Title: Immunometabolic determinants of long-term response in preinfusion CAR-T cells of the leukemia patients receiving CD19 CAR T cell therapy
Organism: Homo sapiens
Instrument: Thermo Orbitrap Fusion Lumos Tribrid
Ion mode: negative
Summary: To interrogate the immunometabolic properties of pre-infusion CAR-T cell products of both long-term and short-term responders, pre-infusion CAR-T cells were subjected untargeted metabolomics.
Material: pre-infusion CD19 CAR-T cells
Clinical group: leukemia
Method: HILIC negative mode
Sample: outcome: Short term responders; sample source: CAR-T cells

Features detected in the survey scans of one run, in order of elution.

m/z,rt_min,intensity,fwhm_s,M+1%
475.190,7.24,2.6e4,4,-
100.004,7.25,1.3e5,3,-
133.014,7.25,9.6e4,3,-
111.020,7.26,2.6e5,6,-
73.029,7.26,1.6e5,5,-
257.028,7.26,9.7e4,2,-
122.976,7.26,8.3e4,11,-
279.010,7.26,6.5e4,3,-
121.044,7.27,2.5e5,7,-
91.030,7.27,1.5e5,13,-
202.049,7.27,9.4e4,6,-
249.061,7.27,7.4e4,7,-
331.065,7.27,4.8e4,5,-
121.030,7.28,1.7e5,82,-
129.056,7.28,1.4e5,2,-
93.009,7.28,7.2e4,105,-
202.106,7.28,6.0e4,5,-
271.043,7.28,3.8e4,4,-
176.929,7.28,2.9e4,36,-
359.947,7.28,2.7e4,8,-
141.030,7.28,5.1e4,8,-
116.025,7.29,1.8e5,5,-
440.949,7.30,1.0e5,15,-
88.004,7.31,2.2e5,9,-
73.029,7.31,2.1e5,4,-
257.028,7.31,1.4e5,3,-
199.023,7.31,9.6e4,2,-
141.011,7.31,9.1e4,9,14
300.992,7.31,7.7e4,5,-
103.004,7.31,7.4e4,3,-
522.952,7.31,7.1e4,16,18
440.895,7.31,5.7e4,7,-
377.100,7.31,5.4e4,2,-
237.000,7.31,5.3e4,4,-
399.082,7.31,3.6e4,2,-
282.958,7.31,3.1e4,13,-
522.898,7.32,3.6e4,14,-
197.055,7.32,2.6e4,7,-
248.973,7.33,2.5e5,106,-
100.004,7.33,1.3e5,100,-
135.030,7.33,5.9e4,10,-
500.916,7.33,4.6e4,22,-
127.002,7.34,1.9e5,3,-
519.013,7.34,4.0e4,5,-
287.052,7.34,3.5e4,10,-
202.122,7.34,2.7e4,7,-
72.993,7.35,1.9e5,8,-
202.051,7.36,7.2e4,7,-
237.593,7.36,2.7e4,5,-
79.957,7.36,1.5e5,5,-
235.076,7.36,1.0e5,7,-
579.175,7.36,9.7e4,4,18
489.034,7.36,8.3e4,4,28
475.190,7.36,7.0e4,3,-
453.104,7.36,6.5e4,4,-
661.179,7.36,6.4e4,4,27
317.064,7.36,6.2e4,15,-
335.089,7.36,5.4e4,7,-
211.075,7.36,5.0e4,6,-
286.000,7.36,3.9e4,9,-
337.051,7.36,3.8e4,5,-
743.182,7.36,3.6e4,5,-
344.083,7.36,3.0e4,10,-
295.050,7.37,2.4e5,8,12
202.099,7.37,1.7e5,4,-
91.030,7.37,1.3e5,4,-
202.052,7.37,1.1e5,5,-
201.683,7.37,9.8e4,5,-
333.074,7.37,7.7e4,8,-
89.814,7.37,4.6e4,4,-
474.994,7.37,2.7e4,9,-
112.999,7.38,2.6e5,13,-
202.472,7.38,6.2e4,6,-
267.065,7.38,5.4e4,19,-
202.057,7.39,1.6e5,11,-
141.011,7.40,6.1e4,19,-
116.025,7.43,2.0e5,35,9
358.946,7.43,1.8e5,28,10
91.030,7.43,1.3e5,4,-
336.964,7.43,1.0e5,25,-
358.892,7.43,8.7e4,21,-
418.967,7.43,4.3e4,29,-
442.949,7.43,4.0e4,10,-
518.871,7.43,3.3e4,10,-
418.913,7.44,9.6e4,30,-
125.043,7.44,5.0e4,8,-
201.687,7.44,4.4e4,5,-
478.934,7.44,3.5e4,19,-
496.890,7.44,3.2e4,22,-
157.971,7.45,6.4e4,25,-
266.081,7.46,3.5e4,5,-
282.958,7.46,2.7e4,31,-
279.009,7.46,4.0e4,6,-
190.015,7.46,3.3e4,4,-
194.940,7.47,5.6e4,48,-
119.947,7.47,5.0e4,30,-
108.013,7.47,4.3e4,5,-
420.967,7.48,2.5e4,31,-
496.835,7.49,3.6e4,22,-
131.035,7.50,1.8e5,41,-
91.030,7.50,1.4e5,4,-
113.989,7.50,3.8e4,91,-
436.869,7.50,3.3e4,18,-
235.020,7.50,2.5e4,5,-
202.061,7.51,1.8e5,10,-
276.943,7.51,1.5e5,35,-
92.975,7.51,3.6e4,87,-
202.037,7.51,3.4e4,10,-
337.910,7.51,3.3e4,32,-
99.009,7.53,7.8e4,3,-
556.856,7.53,3.0e4,19,-
227.067,7.54,2.7e4,7,-
72.993,7.55,2.4e5,17,-
211.000,7.55,3.0e4,39,-
200.987,7.56,4.2e4,3,-
141.012,7.56,3.6e4,8,-
202.023,7.56,2.6e4,6,-
336.910,7.58,1.7e5,32,-
175.025,7.58,7.3e4,3,-
236.953,7.58,4.8e4,39,-
415.887,7.58,2.8e4,31,-
300.979,7.58,2.7e4,27,-
338.964,7.59,1.3e5,31,-
396.931,7.59,1.1e5,32,18
474.854,7.59,6.8e4,30,-
91.030,7.60,1.3e5,4,-
141.023,7.61,6.2e4,9,-
112.999,7.62,2.6e5,5,-
130.051,7.63,1.1e5,6,-
129.056,7.63,1.7e5,10,-
128.035,7.64,1.6e5,5,-
88.040,7.64,5.8e4,10,-
456.843,7.64,5.3e4,27,-
360.946,7.64,4.3e4,30,-
212.054,7.64,3.3e4,9,-
145.062,7.64,2.5e4,11,-
414.887,7.65,9.5e4,30,-
278.997,7.65,7.1e4,32,-
88.004,7.67,2.2e5,25,-
99.009,7.67,8.4e4,14,-
396.876,7.67,7.4e4,30,-
255.961,7.67,4.2e4,32,-
498.890,7.67,2.7e4,28,-
250.981,7.71,1.4e5,74,-
91.030,7.73,1.4e5,17,-
96.970,7.73,1.1e5,22,-
476.908,7.73,2.9e4,20,-
330.956,7.73,2.5e4,30,-
438.923,7.74,4.5e4,27,-
516.810,7.76,4.1e4,27,-
133.014,7.77,9.6e4,10,-
202.113,7.77,2.8e4,4,-
73.029,7.78,2.2e5,26,-
202.473,7.78,7.0e4,4,-
116.929,7.80,2.0e5,34,-
175.025,7.80,1.1e5,5,-
141.023,7.80,4.0e4,12,-
366.886,7.80,2.7e4,15,-
416.886,7.80,2.7e4,17,-
356.920,7.84,3.2e4,24,-
202.114,7.84,2.8e4,7,-
346.878,7.85,2.7e4,22,-
111.020,7.86,2.5e5,9,-
116.929,7.86,1.9e5,10,-
254.906,7.86,1.2e5,33,-
398.930,7.86,6.8e4,28,-
393.102,7.86,3.0e4,11,-
508.813,7.86,2.8e4,8,-
436.857,7.86,2.6e4,20,-
534.821,7.86,2.5e4,21,-
292.016,7.87,3.7e4,12,-
213.038,7.87,3.2e4,7,-
392.906,7.87,2.8e4,28,-
374.094,7.88,2.8e5,29,14
73.029,7.88,2.5e5,10,-
99.009,7.88,8.7e4,11,-
372.123,7.88,6.1e4,28,-
286.951,7.88,4.6e4,68,-
430.157,7.88,3.6e4,6,-
200.055,7.88,3.2e4,6,-
89.814,7.88,3.0e4,7,-
132.030,7.88,2.9e4,9,-
385.099,7.88,2.5e4,30,-
175.025,7.88,1.9e5,2,-
118.051,7.88,1.7e5,11,8
257.028,7.88,8.6e4,4,-
139.001,7.88,5.9e4,3,-
189.040,7.88,3.0e4,6,-
345.079,7.89,3.3e4,8,-
299.007,7.89,2.5e4,29,-
202.055,7.90,2.2e5,8,-
172.036,7.91,2.3e5,6,14
460.167,7.91,1.1e5,7,15
202.103,7.91,9.5e4,7,-
202.809,7.91,4.9e4,9,-
221.155,7.91,3.5e4,57,-
425.117,7.91,3.0e4,8,-
561.001,7.91,2.8e4,7,-
557.031,7.91,2.6e4,6,-
121.030,7.92,1.8e5,37,-
201.684,7.92,1.7e5,5,-
461.043,7.92,1.5e5,8,25
202.099,7.92,1.5e5,9,-
202.105,7.92,1.1e5,3,-
415.109,7.92,1.1e5,8,-
439.086,7.92,1.0e5,8,-
202.049,7.92,1.0e5,3,-
202.044,7.92,9.2e4,12,-
293.176,7.92,7.9e4,83,-
341.128,7.92,7.6e4,7,-
403.135,7.92,7.5e4,8,-
201.352,7.92,5.9e4,8,-
89.814,7.92,5.5e4,11,-
543.046,7.92,4.8e4,8,-
344.117,7.92,4.4e4,7,-
479.053,7.92,4.0e4,8,-
367.061,7.92,3.5e4,8,-
579.012,7.92,3.1e4,8,-
126.905,7.92,3.0e4,47,-
587.159,7.92,3.0e4,3,-
343.094,7.92,2.8e4,6,-
202.058,7.93,2.7e5,3,-
202.096,7.93,1.7e5,10,-
202.052,7.93,1.0e5,8,-
341.084,7.93,7.4e4,8,-
481.118,7.93,2.5e4,7,-
111.020,7.94,2.5e5,2,-
112.999,7.95,2.7e5,12,-
91.030,7.95,1.3e5,3,-
483.079,7.95,5.4e4,9,-
455.102,7.95,5.0e4,7,-
485.138,7.95,2.5e4,7,-
683.226,7.96,2.8e5,6,28
405.108,7.96,2.6e5,8,24
116.025,7.96,1.7e5,5,-
417.125,7.96,8.5e4,7,-
539.020,7.96,4.8e4,8,44
383.065,7.96,4.1e4,7,-
465.068,7.96,3.3e4,8,-
227.128,7.96,2.7e4,8,-
85.277,7.96,2.5e4,8,-
433.120,7.97,4.1e4,7,-
381.087,7.97,3.2e4,7,-
503.090,7.97,2.5e4,5,-
505.115,7.98,1.2e5,8,26
765.229,7.98,6.9e4,7,30
178.292,7.98,6.7e4,2,-
705.208,7.98,5.5e4,6,-
363.091,7.98,4.9e4,8,-
653.215,7.98,4.6e4,7,-
430.120,7.98,3.6e4,6,-
459.135,7.98,6.1e4,7,-
565.136,7.98,6.1e4,8,-
387.114,7.98,4.5e4,9,-
215.092,7.98,3.7e4,30,-
521.088,7.98,2.6e4,8,-
91.030,7.99,1.4e5,3,-
341.917,7.99,3.1e4,16,-
339.094,7.99,2.7e4,6,-
202.473,8.00,9.0e4,5,-
85.029,8.00,8.1e4,36,-
201.077,8.00,3.3e4,61,-
587.119,8.00,2.9e4,7,-
99.009,8.02,9.3e4,6,-
91.030,8.03,1.3e5,2,-
74.025,8.03,8.3e4,16,-
88.004,8.04,2.3e5,31,-
150.023,8.05,2.8e4,8,-
129.056,8.06,1.7e5,36,-
91.030,8.06,1.2e5,3,-
458.898,8.06,3.3e4,27,-
394.905,8.07,8.2e4,36,-
453.123,8.07,7.5e4,30,-
194.906,8.07,5.4e4,70,-
162.015,8.07,3.0e4,10,-
196.903,8.07,2.9e4,59,-
113.024,8.08,2.0e5,35,-
96.970,8.08,1.8e5,21,-
375.894,8.08,6.1e4,35,-
358.892,8.08,2.9e4,32,-
161.009,8.08,2.9e4,10,-
221.004,8.08,2.8e4,4,-
133.014,8.09,2.3e5,3,-
72.993,8.09,2.0e5,32,-
175.025,8.09,1.2e5,3,-
387.026,8.09,3.0e4,27,-
213.038,8.09,3.0e4,19,-
202.099,8.10,1.1e5,12,-
202.044,8.10,5.4e4,17,-
202.119,8.10,4.3e4,4,-
102.010,8.10,2.9e4,32,-
315.927,8.11,1.1e5,36,-
139.001,8.11,4.2e4,3,-
306.040,8.11,3.6e4,3,-
236.953,8.12,4.3e4,39,-
117.929,8.12,2.8e4,86,-
124.122,8.14,2.7e5,4,-
128.035,8.14,1.7e5,21,-
146.966,8.14,1.4e5,20,-
316.982,8.14,1.1e5,68,-
201.686,8.14,8.9e4,8,-
311.098,8.14,8.7e4,28,-
255.075,8.14,6.5e4,9,-
154.966,8.14,6.3e4,4,-
202.106,8.14,6.1e4,6,-
242.176,8.14,4.9e4,76,-
257.015,8.14,4.0e4,77,-
295.920,8.14,2.5e4,43,-
313.931,8.14,2.3e5,60,-
257.960,8.14,1.5e5,73,12
280.997,8.14,9.2e4,64,-
195.051,8.14,8.8e4,10,-
294.942,8.14,4.3e4,64,-
358.975,8.14,3.3e4,26,-
96.960,8.14,2.5e4,4,-
252.978,8.15,6.4e4,66,-
202.472,8.15,5.0e4,7,-
246.958,8.16,3.3e4,72,-
174.041,8.17,9.7e4,4,-
195.089,8.17,2.9e4,9,-
197.994,8.18,7.5e4,79,-
198.991,8.18,6.5e4,47,-
156.944,8.18,6.3e4,48,-
235.921,8.18,4.1e4,39,-
398.120,8.18,4.0e4,7,-
89.813,8.18,3.3e4,4,-
295.888,8.18,3.1e4,43,-
243.083,8.18,3.0e4,6,-
214.913,8.18,3.0e4,36,-
76.970,8.19,7.9e4,90,-
178.984,8.19,7.6e4,80,-
293.891,8.20,2.8e5,50,-
91.030,8.20,1.4e5,9,-
346.879,8.20,3.6e4,34,-
355.088,8.21,5.7e4,31,-
376.892,8.21,4.5e4,32,-
258.958,8.22,1.3e5,72,-
263.940,8.22,1.1e5,63,-
155.947,8.22,8.9e4,48,-
202.052,8.22,7.2e4,4,-
127.051,8.22,6.4e4,7,-
202.112,8.22,4.9e4,5,-
319.027,8.22,4.3e4,6,-
89.814,8.22,3.5e4,8,-
392.906,8.22,3.1e4,30,-
413.021,8.22,3.1e4,25,-
454.872,8.22,3.0e4,33,-
202.139,8.22,2.5e4,4,-
131.035,8.22,1.7e5,38,-
214.048,8.22,1.1e5,8,-
99.009,8.22,1.0e5,36,-
227.065,8.22,8.7e4,5,-
457.167,8.22,3.7e4,5,-
409.075,8.22,3.3e4,14,-
133.014,8.23,2.7e5,9,-
98.025,8.23,1.4e5,93,-
202.058,8.23,1.2e5,11,-
202.475,8.23,7.4e4,14,-
174.962,8.23,5.5e4,52,-
189.040,8.23,3.5e4,11,-
202.116,8.23,3.5e4,13,-
156.030,8.23,2.9e4,47,-
124.122,8.24,2.8e5,6,-
175.025,8.25,1.3e5,10,-
202.049,8.25,6.4e4,4,-
173.045,8.25,5.2e4,57,-
139.001,8.25,4.9e4,9,-
310.956,8.25,2.6e4,29,-
374.894,8.26,2.6e5,40,-
174.955,8.26,2.6e5,73,-
294.888,8.26,2.0e5,66,-
391.908,8.26,5.0e4,33,-
215.017,8.26,3.5e4,9,-
312.899,8.27,1.2e5,39,-
392.851,8.27,6.4e4,34,39
268.901,8.27,5.5e4,35,-
412.825,8.27,5.0e4,26,37
356.920,8.27,3.7e4,27,-
366.886,8.27,3.4e4,36,-
572.805,8.27,3.0e4,33,-
474.854,8.28,6.7e4,32,-
274.880,8.28,6.2e4,34,-
201.687,8.28,4.8e4,6,-
288.909,8.29,2.0e5,47,-
311.902,8.29,1.8e5,63,-
314.873,8.29,1.2e5,38,-
316.926,8.29,8.5e4,67,-
174.041,8.29,8.1e4,4,-
494.828,8.29,4.8e4,33,24
416.141,8.29,3.2e4,5,-
124.122,8.30,2.8e5,4,-
96.970,8.30,2.5e5,12,-
186.038,8.30,6.3e4,5,-
159.078,8.30,3.6e4,18,-
237.950,8.30,3.3e4,62,-
221.004,8.31,3.0e4,15,-
116.025,8.31,1.9e5,58,-
91.030,8.31,1.3e5,6,-
202.048,8.31,6.9e4,4,-
202.472,8.31,5.7e4,4,-
